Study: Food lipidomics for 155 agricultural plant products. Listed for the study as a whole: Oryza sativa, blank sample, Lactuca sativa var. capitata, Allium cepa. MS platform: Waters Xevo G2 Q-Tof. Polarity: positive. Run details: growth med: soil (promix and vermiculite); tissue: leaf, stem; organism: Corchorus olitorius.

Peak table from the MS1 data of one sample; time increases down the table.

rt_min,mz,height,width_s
9.34,688.473,7.0e2,3
9.34,167.035,3.5e2,5
9.35,715.510,5.8e2,7
9.35,833.744,5.1e2,5
9.36,706.643,5.6e2,5
9.36,747.599,4.7e2,2
9.37,830.712,8.6e2,8
9.37,720.667,7.0e2,4
9.37,758.560,5.8e2,7
9.37,829.711,5.8e2,4
9.37,890.808,3.6e2,8
9.37,780.551,3.4e2,5
9.38,688.494,1.3e3,4
9.38,906.844,5.0e2,4
9.38,693.467,4.7e2,4
9.38,759.586,4.5e2,2
9.38,946.889,3.5e2,2
9.38,829.679,5.3e2,5
9.38,718.542,4.6e2,5
9.38,279.161,3.7e2,3
9.38,846.808,7.6e2,2
9.38,716.533,6.0e2,3
9.38,395.368,4.8e2,8
9.38,943.856,4.6e2,2
9.38,1018.851,4.1e2,6
9.38,167.033,4.0e2,2
9.38,692.639,3.9e2,2
9.38,184.147,3.9e2,2
9.38,1019.867,3.8e2,2
9.38,129.106,3.6e2,5
9.39,691.508,7.1e2,11
9.39,906.826,5.9e2,1
9.39,873.587,4.0e2,2
9.39,710.475,3.8e2,3
9.39,137.110,3.7e2,5
9.39,820.785,1.5e3,3
9.39,423.395,6.8e2,6
9.39,398.398,5.9e2,2
9.39,880.829,4.9e2,1
9.39,823.737,4.8e2,2
9.39,151.126,4.3e2,2
9.40,860.827,1.1e3,3
9.40,893.535,9.6e2,3
9.40,128.104,6.9e2,5
9.40,712.467,5.3e2,1
9.40,171.149,8.1e2,1
9.40,129.102,4.0e2,1
9.41,859.784,6.7e2,4
9.41,946.878,6.0e2,2
9.41,782.571,5.0e2,2
9.41,910.640,4.7e2,3
9.41,862.829,4.0e2,4
9.41,677.611,3.7e2,4
9.41,748.696,3.7e2,4
9.41,821.803,3.6e2,2
9.41,690.514,1.2e3,2
9.41,712.494,9.7e2,15
9.41,562.533,7.1e2,6
9.41,720.648,5.2e2,2
9.41,177.163,4.8e2,3
9.41,894.534,4.0e2,3
9.41,279.155,3.8e2,2
9.42,149.931,1.0e3,10
9.42,907.646,7.8e2,2
9.42,718.547,6.0e2,2
9.42,537.435,6.0e2,8
9.43,861.811,1.1e3,3
9.43,183.148,8.4e2,3
9.43,696.651,1.4e3,4
9.43,546.511,1.3e3,3
9.43,536.442,1.3e3,2
9.43,688.482,1.0e3,4
9.43,125.108,7.3e2,6
9.43,190.956,7.1e2,8
9.43,947.870,6.6e2,5
9.43,838.807,4.6e2,2
9.43,563.543,3.8e2,3
9.43,736.695,1.4e3,4
9.43,820.761,1.3e3,5
9.43,844.799,6.3e2,2
9.43,737.714,5.3e2,2
9.43,1371.292,5.0e2,2
9.43,908.654,4.5e2,3
9.43,824.733,4.1e2,2
9.43,1038.956,3.8e2,3
9.44,860.814,1.6e3,5
9.44,893.518,9.4e2,2
9.44,737.680,6.3e2,4
9.44,846.808,6.2e2,2
9.44,338.340,3.9e2,6
9.44,188.958,9.4e2,8
9.44,1372.275,8.5e2,5
9.44,832.780,5.1e2,2
9.44,409.384,4.9e2,8
9.44,785.520,4.3e2,2
9.45,714.504,1.2e3,6
9.45,872.572,8.6e2,4
9.45,183.151,6.0e2,4
9.45,727.712,6.0e2,3
9.45,427.375,5.6e2,5
9.45,933.860,3.6e2,3
9.45,946.869,1.2e3,3
9.45,909.637,6.4e2,4
9.45,142.122,4.2e2,2
9.45,933.874,3.8e2,2
9.46,945.848,6.3e2,2
9.46,845.792,5.3e2,3
9.46,844.787,5.3e2,2
9.46,846.759,4.8e2,2
9.46,689.483,4.1e2,3
9.46,714.512,1.2e3,3
9.46,716.520,9.9e2,5
9.46,726.703,9.4e2,4
9.46,723.690,4.3e2,2
9.46,832.797,3.6e2,5
9.47,714.468,5.6e2,2
9.47,831.719,4.3e2,2
9.47,712.491,7.3e2,3
9.47,932.859,6.5e2,8
9.47,831.783,4.1e2,3
9.47,871.571,1.2e3,7
9.47,893.537,8.7e2,2
9.47,830.807,4.4e2,2
9.47,986.856,4.2e2,2
9.47,697.482,3.5e2,2
9.48,114.091,9.3e2,2
9.48,945.863,6.1e2,3
9.48,395.370,5.2e2,2
9.48,183.145,4.6e2,3
9.48,1000.888,3.7e2,7
9.48,156.135,3.7e2,1
9.48,171.152,3.6e2,2
9.48,142.125,5.4e2,3
9.49,860.825,8.2e2,2
9.49,710.490,4.0e2,3
9.49,692.514,3.9e2,1
9.49,930.845,1.6e3,7
9.49,958.857,1.2e3,5
9.49,662.679,1.0e3,3
9.49,847.791,5.2e2,4
9.49,673.481,4.4e2,1
9.49,427.379,3.8e2,4
9.49,419.311,3.5e2,2
9.50,866.827,5.5e2,2
9.50,971.891,4.5e2,2
9.50,155.119,6.8e2,5
9.50,125.104,5.2e2,5
9.50,1026.903,4.1e2,3
9.50,736.714,3.9e2,2
9.51,972.890,5.9e2,2
9.51,947.883,4.3e2,3
9.51,931.858,1.5e3,6
9.51,690.517,9.3e2,3
9.51,695.452,7.4e2,5
9.51,894.545,7.2e2,7
9.51,736.695,7.1e2,2
9.51,933.840,3.7e2,4
9.51,188.960,9.7e2,5
9.51,831.797,6.2e2,5
9.51,171.152,4.9e2,2
9.52,129.104,6.8e2,1
9.52,190.958,6.5e2,8
9.52,984.881,6.6e2,2
9.52,392.285,6.2e2,3
9.52,758.561,6.2e2,2
9.52,537.438,6.0e2,6
9.52,409.379,5.6e2,2
9.52,908.838,4.6e2,2
9.53,562.529,5.7e2,2
9.53,907.658,4.4e2,1
9.53,714.507,1.3e3,3
9.53,662.681,7.4e2,2
9.53,129.101,7.0e2,1
9.53,1039.959,4.3e2,6
9.53,279.156,4.2e2,3
9.54,846.801,6.0e2,2
9.54,673.459,5.4e2,1
9.54,301.216,4.5e2,2
9.54,946.867,3.8e2,2
9.54,957.867,3.6e2,2
9.54,575.496,3.5e2,1
9.54,170.126,1.1e3,4
9.54,888.836,8.8e2,1
9.54,931.844,8.1e2,3
9.54,909.830,5.4e2,1
9.54,151.123,4.6e2,8
9.54,760.587,3.6e2,4
9.55,872.567,7.8e2,6
9.55,904.820,6.3e2,1
9.55,1080.001,5.5e2,2
9.55,167.031,4.7e2,3
9.55,968.843,4.2e2,3
9.55,427.371,4.1e2,2
9.55,697.486,3.8e2,2
9.55,908.648,3.7e2,4
9.55,847.832,6.2e2,2
9.55,1000.901,3.9e2,3
9.55,129.104,3.7e2,3
9.56,149.931,1.0e3,6
9.56,139.123,6.2e2,10
9.56,689.490,5.0e2,2
9.56,756.549,4.3e2,3
9.56,780.561,4.1e2,1
9.56,1022.913,3.9e2,3
9.56,395.367,7.4e2,2
9.57,715.521,4.7e2,4
9.57,155.120,3.6e2,3
9.57,871.580,1.2e3,8
9.57,537.447,8.3e2,2
9.57,907.642,7.7e2,2
9.57,156.137,5.3e2,5
9.57,1426.399,4.8e2,3
9.57,327.306,4.4e2,4
9.57,151.121,4.4e2,2
9.57,718.523,4.0e2,4
9.57,169.140,3.6e2,2
9.58,909.646,8.1e2,2
9.58,139.117,6.6e2,2
9.58,930.824,5.7e2,1
9.58,889.824,3.9e2,3
9.58,714.471,3.9e2,3
9.58,690.505,1.5e3,5
9.58,819.786,7.4e2,6
9.58,547.516,6.9e2,5
9.58,716.521,6.4e2,6
9.58,671.456,4.3e2,1
9.58,692.509,3.4e2,3
9.59,149.024,1.0e3,16
9.59,688.503,7.5e2,3
9.59,846.813,5.2e2,4
9.59,427.378,4.2e2,5
9.60,392.285,4.6e2,3
9.60,971.878,4.2e2,3
9.60,760.583,3.9e2,3
9.60,409.382,8.9e2,2
9.60,893.533,8.0e2,2
9.60,819.755,7.7e2,2
9.60,207.158,5.2e2,4
9.60,142.124,4.0e2,4
9.60,892.806,3.6e2,2
9.61,872.585,7.9e2,5
9.61,129.106,4.1e2,2
9.62,893.505,8.4e2,1
9.62,894.531,5.9e2,7
9.62,1366.413,4.3e2,2
9.62,301.218,4.0e2,3
9.62,997.903,3.4e2,2
9.63,930.844,9.2e2,6
9.63,689.515,4.0e2,2
9.63,673.485,3.5e2,2
9.63,147.932,1.2e3,10
9.63,819.780,5.5e2,2
9.63,972.892,3.8e2,2
9.63,338.340,3.7e2,2
9.64,410.387,3.8e2,6
9.64,199.169,3.7e2,3
9.64,151.124,5.2e2,7
9.64,759.545,3.4e2,2
9.65,188.957,7.5e2,5
9.65,958.872,7.1e2,5
9.65,279.154,5.2e2,3
9.65,715.508,3.6e2,2
9.65,893.540,8.4e2,5
9.65,1006.894,7.9e2,4
9.65,1022.873,7.0e2,1
9.65,695.452,6.8e2,2
9.66,170.129,1.3e3,21
9.66,997.889,6.6e2,4
9.66,392.285,5.8e2,2
9.66,149.930,1.1e3,4
9.66,155.120,4.5e2,3
9.67,957.868,1.6e3,5
9.67,715.525,3.6e2,3
9.67,748.598,3.5e2,3
9.67,782.559,3.4e2,3
9.67,427.380,7.0e2,8
9.67,716.513,5.8e2,3
9.67,251.185,4.4e2,3
9.67,575.508,4.3e2,3
9.67,207.159,3.9e2,6
9.68,183.146,9.1e2,2
9.68,712.493,6.4e2,7
9.68,1007.892,5.3e2,3
9.68,301.213,4.6e2,2
9.69,689.699,6.5e2,5
9.69,894.515,3.4e2,1
9.69,155.117,7.5e2,9
9.69,128.106,7.3e2,4
9.69,949.868,6.0e2,3
9.69,719.450,3.7e2,3
9.69,139.124,3.9e2,4
9.69,907.518,3.6e2,4
9.70,690.496,1.2e3,9
9.70,688.694,1.1e3,5
9.70,950.887,7.2e2,1
9.70,758.570,6.8e2,8
9.70,693.443,6.6e2,1
9.70,909.846,6.2e2,5
9.70,188.952,5.7e2,3
9.70,951.876,4.2e2,7
9.70,537.445,3.4e2,3
9.70,891.811,5.8e2,5
9.70,188.962,5.0e2,3
9.70,199.167,4.3e2,6
9.70,125.110,4.1e2,4
9.71,856.832,4.3e2,3
9.72,1049.903,9.9e2,7
9.72,871.553,8.7e2,6
9.72,716.521,5.5e2,4
9.72,1024.876,3.4e2,4
9.73,1048.923,1.5e3,7
9.73,784.567,5.1e2,4
9.73,759.553,4.3e2,3
9.74,894.563,6.9e2,5
9.74,715.514,5.9e2,5
9.74,1090.916,5.1e2,6
9.74,1026.815,4.2e2,3
9.75,1048.905,1.3e3,8
9.75,747.600,1.2e3,8
9.75,1110.735,4.8e2,4
9.75,718.521,3.5e2,6
9.76,766.746,5.8e2,4
9.76,756.551,5.1e2,5
9.76,949.855,4.5e2,7
9.76,1109.746,8.8e2,7
9.76,712.482,7.4e2,3
9.76,766.723,4.0e2,5
9.76,767.737,3.9e2,3
9.76,170.152,3.9e2,10
9.77,1064.914,8.6e2,4
9.77,1025.817,5.6e2,9
9.77,151.122,3.9e2,6
9.78,1064.935,1.2e3,8
9.78,188.957,8.4e2,6
9.78,1136.959,6.8e2,8
9.79,714.510,8.6e2,5
9.79,190.953,6.7e2,6
9.79,909.816,6.3e2,6
9.79,1112.760,6.2e2,8
9.79,695.467,5.5e2,10
9.79,279.159,4.4e2,6
9.79,784.582,4.4e2,4
9.80,982.873,8.6e2,3
9.80,129.105,6.3e2,3
9.80,1050.910,3.7e2,5
9.80,1100.920,3.4e2,6
9.81,1046.896,9.1e2,7
9.81,906.843,7.2e2,6
9.81,142.123,4.5e2,3
9.81,689.497,4.5e2,8
9.81,895.517,4.0e2,4
9.82,961.881,9.9e2,3
9.82,1111.756,9.8e2,8
9.82,1112.744,6.7e2,5
9.82,1025.851,4.9e2,10
9.83,716.516,6.9e2,3
9.83,537.422,3.6e2,3
9.83,207.161,3.5e2,3
9.84,149.025,6.9e2,5
9.84,894.543,5.6e2,6
9.84,156.136,4.0e2,12
9.85,1046.882,8.7e2,7
9.85,183.147,5.8e2,6
9.85,712.494,5.4e2,3
9.85,450.351,3.8e2,4
9.86,962.885,3.9e2,3
9.86,170.129,1.2e3,9
9.86,536.437,1.1e3,4
9.86,1001.904,6.1e2,5
9.86,1002.891,5.2e2,4
9.86,1024.894,4.8e2,8
9.86,806.805,4.8e2,2
9.86,747.607,3.7e2,3
9.87,1002.911,7.2e2,6
9.87,986.894,6.2e2,4
9.87,807.798,4.1e2,2
9.87,690.507,1.5e3,13
9.87,714.496,1.1e3,3
9.87,1061.919,8.6e2,2
9.87,758.553,8.5e2,2
9.87,1047.887,7.9e2,3
9.88,1023.893,6.0e2,2
9.88,692.513,4.6e2,7
9.88,906.851,3.8e2,2
9.88,147.932,8.9e2,7
9.89,1090.944,4.2e2,3
9.89,118.087,3.5e2,2
9.89,199.171,6.6e2,2
9.89,872.592,6.3e2,5
9.89,944.861,5.4e2,3
9.89,970.878,4.2e2,5
9.89,689.502,3.4e2,2
9.89,961.872,1.2e3,2
9.89,691.513,6.0e2,7
9.89,207.156,5.1e2,7
9.89,908.533,3.8e2,3
9.90,872.576,9.5e2,5
9.90,847.810,4.4e2,2
9.90,436.340,3.6e2,2
9.90,114.091,1.0e3,6
